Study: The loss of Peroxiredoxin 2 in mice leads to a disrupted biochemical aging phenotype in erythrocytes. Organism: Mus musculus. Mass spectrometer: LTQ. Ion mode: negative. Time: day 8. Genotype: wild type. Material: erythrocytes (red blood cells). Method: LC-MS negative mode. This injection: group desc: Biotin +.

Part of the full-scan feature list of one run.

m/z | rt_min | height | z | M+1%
915.6 | 6.21 | 3.2e3 | - | -
322.4 | 6.21 | 3.2e3 | - | -
696.7 | 6.21 | 2.7e3 | - | -
808.1 | 6.21 | 1.4e4 | 1 | 46
869.5 | 6.21 | 1.1e4 | - | -
845.3 | 6.21 | 1.1e4 | - | -
778.5 | 6.21 | 8.2e3 | - | -
881.9 | 6.21 | 7.3e3 | - | -
606.7 | 6.21 | 6.5e3 | - | -
679.7 | 6.21 | 6.4e3 | - | -
521.3 | 6.21 | 5.4e3 | - | -
477.5 | 6.21 | 5.4e3 | - | -
385.1 | 6.21 | 5.3e3 | - | -
246.1 | 6.21 | 4.5e3 | - | -
479.9 | 6.21 | 3.9e3 | - | -
704.9 | 6.21 | 3.8e3 | - | -
734.8 | 6.21 | 3.8e3 | - | -
816.6 | 6.21 | 2.9e3 | - | -
494.6 | 6.21 | 2.2e3 | - | -
894.9 | 6.21 | 1.9e3 | - | -
367.4 | 6.22 | 1.0e4 | - | -
691.8 | 6.22 | 7.6e3 | - | -
706.8 | 6.22 | 6.0e3 | - | -
767.6 | 6.22 | 4.8e3 | - | -
735.6 | 6.22 | 4.4e3 | - | -
891.9 | 6.22 | 4.4e3 | - | -
916.6 | 6.22 | 3.1e3 | - | -
838.5 | 6.22 | 2.4e3 | - | -
327.5 | 6.23 | 7.6e3 | - | -
427.3 | 6.23 | 4.4e3 | - | -
236.2 | 6.23 | 3.9e3 | - | -
234.2 | 6.23 | 2.4e3 | - | -
877.6 | 6.23 | 1.3e4 | 1 | 44
846.3 | 6.23 | 1.2e4 | - | -
794.3 | 6.23 | 1.1e4 | 1 | 70
415.3 | 6.23 | 1.1e4 | - | -
821.2 | 6.23 | 9.4e3 | - | -
366.5 | 6.23 | 6.4e3 | - | -
258.4 | 6.23 | 6.4e3 | - | -
350.6 | 6.23 | 2.8e3 | - | -
280.6 | 6.24 | 1.0e4 | - | -
709.3 | 6.24 | 7.3e3 | - | -
442.3 | 6.24 | 6.5e3 | - | -
758.3 | 6.24 | 5.5e3 | - | -
677.5 | 6.24 | 5.5e3 | - | -
140.3 | 6.24 | 4.4e3 | - | -
804.0 | 6.24 | 3.9e3 | - | -
263.2 | 6.24 | 3.4e3 | - | -
847.2 | 6.25 | 1.2e4 | - | -
862.0 | 6.25 | 9.7e3 | - | -
588.6 | 6.25 | 8.0e3 | 1 | 36
830.1 | 6.25 | 6.0e3 | - | -
693.0 | 6.25 | 5.8e3 | - | -
461.5 | 6.25 | 5.4e3 | - | -
397.8 | 6.25 | 5.3e3 | - | -
880.2 | 6.25 | 4.7e3 | - | -
682.6 | 6.25 | 4.5e3 | - | -
449.5 | 6.25 | 3.8e3 | - | -
431.1 | 6.25 | 3.8e3 | - | -
355.6 | 6.25 | 3.7e3 | - | -
902.6 | 6.25 | 3.7e3 | - | -
462.4 | 6.25 | 3.7e3 | - | -
748.9 | 6.25 | 3.6e3 | - | -
432.4 | 6.25 | 3.3e3 | - | -
563.5 | 6.25 | 3.2e3 | - | -
493.6 | 6.25 | 3.2e3 | - | -
456.2 | 6.25 | 3.1e3 | - | -
742.6 | 6.25 | 2.7e3 | - | -
251.4 | 6.25 | 6.7e3 | - | -
738.5 | 6.25 | 6.3e3 | - | -
772.8 | 6.25 | 4.8e3 | - | -
380.3 | 6.25 | 4.5e3 | - | -
276.2 | 6.25 | 4.3e3 | - | -
653.6 | 6.25 | 4.1e3 | - | -
437.2 | 6.25 | 4.1e3 | - | -
444.0 | 6.25 | 3.5e3 | - | -
605.4 | 6.25 | 2.4e3 | - | -
438.3 | 6.25 | 2.1e3 | - | -
148.2 | 6.26 | 1.4e4 | - | -
399.1 | 6.26 | 1.2e4 | - | -
505.8 | 6.26 | 9.1e3 | - | -
182.2 | 6.26 | 8.8e3 | - | -
637.7 | 6.26 | 8.1e3 | 1 | 53
400.2 | 6.26 | 7.8e3 | - | -
114.1 | 6.26 | 7.1e3 | - | -
230.1 | 6.26 | 6.8e3 | - | -
309.4 | 6.26 | 6.7e3 | - | -
809.3 | 6.26 | 6.6e3 | 1 | 37
357.5 | 6.26 | 6.6e3 | - | -
694.3 | 6.26 | 4.4e3 | - | -
374.1 | 6.26 | 3.8e3 | - | -
287.4 | 6.26 | 3.7e3 | - | -
571.5 | 6.26 | 3.5e3 | - | -
532.6 | 6.26 | 1.9e3 | - | -
606.3 | 6.27 | 1.2e4 | - | -
554.7 | 6.27 | 9.7e3 | - | -
607.1 | 6.27 | 8.3e3 | 1 | 62
398.3 | 6.27 | 6.4e3 | - | -
681.7 | 6.27 | 5.5e3 | - | -
570.6 | 6.27 | 4.9e3 | - | -
193.1 | 6.27 | 4.8e3 | - | -
903.9 | 6.27 | 4.7e3 | - | -
349.4 | 6.27 | 4.7e3 | - | -
344.1 | 6.27 | 4.5e3 | - | -
397.0 | 6.27 | 4.2e3 | - | -
457.0 | 6.27 | 4.1e3 | - | -
583.7 | 6.27 | 3.8e3 | 1 | 54
777.9 | 6.27 | 3.7e3 | - | -
384.7 | 6.27 | 3.2e3 | - | -
308.5 | 6.27 | 2.8e3 | - | -
304.2 | 6.27 | 2.7e3 | - | -
675.4 | 6.27 | 2.4e3 | - | -
542.1 | 6.27 | 1.9e3 | - | -
643.6 | 6.27 | 1.9e3 | - | -
425.3 | 6.27 | 1.1e4 | - | -
393.1 | 6.27 | 6.6e3 | - | -
342.9 | 6.27 | 5.9e3 | - | -
426.3 | 6.27 | 5.8e3 | - | -
830.3 | 6.27 | 4.7e3 | - | -
689.1 | 6.27 | 4.5e3 | - | -
361.1 | 6.27 | 4.2e3 | - | -
218.2 | 6.27 | 3.9e3 | - | -
194.2 | 6.27 | 3.7e3 | - | -
422.4 | 6.27 | 3.1e3 | - | -
776.6 | 6.27 | 3.1e3 | - | -
655.8 | 6.27 | 2.5e3 | - | -
391.7 | 6.27 | 2.2e3 | - | -
752.4 | 6.27 | 2.1e3 | - | -
262.2 | 6.27 | 2.1e3 | - | -
528.9 | 6.27 | 1.6e3 | - | -
372.7 | 6.28 | 1.1e4 | - | -
310.6 | 6.28 | 4.9e3 | - | -
443.2 | 6.28 | 4.3e3 | - | -
362.6 | 6.28 | 3.6e3 | - | -
323.4 | 6.28 | 2.9e3 | - | -
402.2 | 6.28 | 2.6e3 | - | -
322.3 | 6.28 | 2.0e3 | - | -
372.2 | 6.29 | 7.0e3 | - | -
381.2 | 6.29 | 4.9e3 | - | -
220.3 | 6.29 | 4.5e3 | - | -
305.3 | 6.29 | 2.8e3 | - | -
454.5 | 6.29 | 2.0e3 | - | -
280.4 | 6.30 | 7.0e3 | - | -
428.9 | 6.30 | 3.1e3 | - | -
427.8 | 6.30 | 2.5e3 | - | -
290.2 | 6.30 | 2.4e3 | - | -
467.3 | 6.30 | 1.9e3 | - | -
250.6 | 6.30 | 1.1e4 | - | -
502.3 | 6.30 | 3.5e3 | - | -
289.2 | 6.30 | 2.3e3 | - | -
522.8 | 6.30 | 2.0e3 | - | -
495.5 | 6.30 | 2.0e3 | - | -
336.3 | 6.30 | 1.9e3 | - | -
440.6 | 6.31 | 6.0e3 | - | -
524.2 | 6.31 | 3.1e3 | - | -
414.5 | 6.31 | 2.8e3 | - | -
394.5 | 6.31 | 2.7e3 | - | -
389.8 | 6.31 | 2.0e3 | - | -
118.2 | 6.32 | 6.1e3 | - | -
353.5 | 6.32 | 3.1e3 | - | -
494.7 | 6.32 | 3.0e3 | - | -
458.8 | 6.32 | 2.3e3 | - | -
288.3 | 6.32 | 2.0e3 | - | -
515.8 | 6.32 | 1.8e3 | - | -
631.6 | 6.32 | 1.6e3 | - | -
383.7 | 6.32 | 1.5e3 | - | -
712.6 | 6.32 | 1.4e3 | - | -
329.5 | 6.32 | 6.6e3 | - | -
408.9 | 6.32 | 4.4e3 | - | -
386.8 | 6.32 | 4.1e3 | - | -
586.2 | 6.32 | 3.8e3 | - | -
426.7 | 6.32 | 3.3e3 | - | -
416.6 | 6.32 | 3.2e3 | - | -
493.0 | 6.32 | 2.9e3 | - | -
455.3 | 6.32 | 2.8e3 | - | -
670.6 | 6.32 | 2.6e3 | - | -
439.0 | 6.32 | 2.4e3 | - | -
482.7 | 6.32 | 2.3e3 | - | -
449.6 | 6.32 | 2.3e3 | - | -
304.4 | 6.32 | 2.2e3 | - | -
448.4 | 6.32 | 2.1e3 | - | -
488.5 | 6.32 | 1.9e3 | - | -
400.9 | 6.33 | 9.3e3 | - | -
418.5 | 6.33 | 6.0e3 | - | -
245.1 | 6.33 | 4.1e3 | - | -
378.3 | 6.33 | 3.9e3 | - | -
368.8 | 6.33 | 3.8e3 | - | -
441.8 | 6.33 | 3.7e3 | - | -
524.8 | 6.33 | 2.8e3 | - | -
434.7 | 6.33 | 2.4e3 | - | -
359.2 | 6.33 | 2.2e3 | - | -
322.6 | 6.33 | 1.9e3 | - | -
452.7 | 6.33 | 1.7e3 | - | -
334.6 | 6.34 | 7.0e3 | - | -
338.5 | 6.34 | 6.1e3 | - | -
268.4 | 6.34 | 4.9e3 | - | -
260.1 | 6.34 | 3.1e3 | - | -
362.1 | 6.34 | 2.7e3 | - | -
606.7 | 6.34 | 2.2e3 | - | -
369.5 | 6.34 | 2.0e3 | - | -
